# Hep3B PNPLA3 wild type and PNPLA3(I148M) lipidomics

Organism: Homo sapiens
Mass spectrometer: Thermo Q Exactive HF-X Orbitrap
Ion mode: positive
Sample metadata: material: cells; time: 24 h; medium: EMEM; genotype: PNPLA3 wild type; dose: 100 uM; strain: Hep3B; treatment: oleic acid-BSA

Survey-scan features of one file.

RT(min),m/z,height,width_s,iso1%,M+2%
21.83,967.879,1.3e6,8,-,-
21.83,890.852,8.1e5,6,-,-
21.83,1028.915,7.6e5,4,-,-
21.85,1943.819,6.8e6,4,143,102
21.85,1062.941,5.8e6,4,73,33
21.85,998.910,3.7e6,5,69,-
21.85,1333.248,3.2e6,4,97,-
21.85,391.283,1.4e6,19,-,-
21.85,951.833,7.9e5,4,-,-
21.85,565.566,7.8e5,4,-,-
21.85,925.818,7.7e5,6,77,-
21.85,371.315,6.3e5,6,-,-
21.85,290.269,5.9e5,5,-,-
21.85,234.097,5.8e5,4,-,-
21.85,732.547,5.5e5,4,-,-
21.85,509.475,5.4e5,7,-,-
21.86,1917.803,7.4e6,4,161,-
21.86,1036.925,6.8e6,8,63,-
21.86,1300.261,4.0e6,4,102,40
21.86,419.315,3.4e6,45,-,-
21.86,1921.816,1.4e6,4,-,-
21.86,313.143,1.3e6,83,-,-
21.86,1398.284,1.2e6,5,-,-
21.86,1959.840,9.7e5,4,-,-
21.86,725.609,9.4e5,18,-,-
21.86,1006.859,8.0e5,10,-,-
21.86,681.483,7.9e5,8,-,-
21.86,591.570,7.7e5,4,-,-
21.88,663.453,4.1e6,28,52,-
21.88,1034.910,4.0e6,6,70,-
21.88,683.655,2.5e6,18,-,-
21.88,864.838,1.7e6,5,53,-
21.88,993.936,1.5e6,4,-,-
21.88,1290.209,1.5e6,4,85,65
21.88,600.468,1.1e6,156,-,-
21.88,1033.968,7.1e5,4,-,-
21.88,724.515,7.1e5,4,-,-
21.88,483.408,4.9e5,5,-,-
21.89,1931.817,4.8e6,4,129,-
21.89,1896.741,2.8e6,4,146,-
21.89,1272.155,2.7e6,5,86,61
21.89,301.289,1.9e6,5,-,-
21.89,210.194,1.5e6,4,-,-
21.89,1411.295,1.4e6,4,92,-
21.89,210.417,1.4e6,4,-,-
21.89,210.312,8.1e5,4,-,-
21.89,1937.782,7.8e5,4,-,-
21.89,339.345,5.3e5,5,-,-
21.89,210.423,5.1e5,4,-,-
21.91,894.848,6.9e6,5,66,23
21.91,751.636,3.0e6,6,58,-
21.91,1995.848,1.6e6,4,-,-
21.91,1475.328,1.5e6,4,136,-
21.91,659.598,1.2e6,11,-,-
21.91,730.659,1.2e6,61,-,-
21.91,637.624,6.4e5,30,-,-
21.91,743.640,5.6e5,6,-,-
21.92,1611.496,3.0e6,4,113,75
21.92,1008.895,1.5e6,4,-,-
21.92,408.368,6.5e5,79,-,-
21.93,977.906,3.2e6,4,80,-
21.93,1028.957,3.0e6,4,85,-
21.93,996.040,3.0e6,4,-,-
21.93,1716.558,2.4e6,4,-,-
21.93,997.057,2.2e6,4,-,-
21.93,246.723,1.5e6,6,-,-
21.93,969.885,1.4e6,4,-,-
21.93,246.730,1.2e6,6,-,-
21.93,246.981,8.2e5,5,-,-
21.93,211.133,8.1e5,191,-,-
21.93,424.363,6.1e5,21,-,-
21.93,631.566,5.1e5,8,-,-
21.95,603.534,6.9e6,4,44,19
21.95,1007.840,6.5e6,5,70,25
21.95,665.655,4.1e6,192,-,-
21.95,246.974,9.7e5,6,-,-
21.95,986.350,8.9e5,4,-,-
21.95,674.619,6.5e5,15,-,-
21.95,716.551,5.6e5,24,-,-
21.96,577.518,4.5e6,5,-,-
21.96,699.604,3.6e6,192,-,-
21.96,657.593,3.0e6,192,-,-
21.96,578.522,2.8e6,4,-,-
21.96,969.665,2.2e6,4,-,-
21.96,952.244,2.0e6,4,70,-
21.96,214.414,1.7e6,7,-,-
21.96,384.325,1.0e6,188,-,-
21.96,438.379,1.0e6,216,-,-
21.96,961.750,8.9e5,5,-,-
21.96,703.654,8.9e5,187,-,-
21.96,960.357,8.8e5,7,-,-
21.96,512.416,8.6e5,192,-,-
21.96,240.470,7.7e5,6,-,-
21.96,667.662,6.2e5,21,-,-
21.96,538.538,5.4e5,20,-,-
21.96,350.326,5.1e5,24,-,-
21.98,1903.756,6.0e6,4,131,96
21.98,981.824,5.3e6,7,72,26
21.98,666.601,2.7e6,29,-,-
21.98,961.991,2.2e6,5,-,-
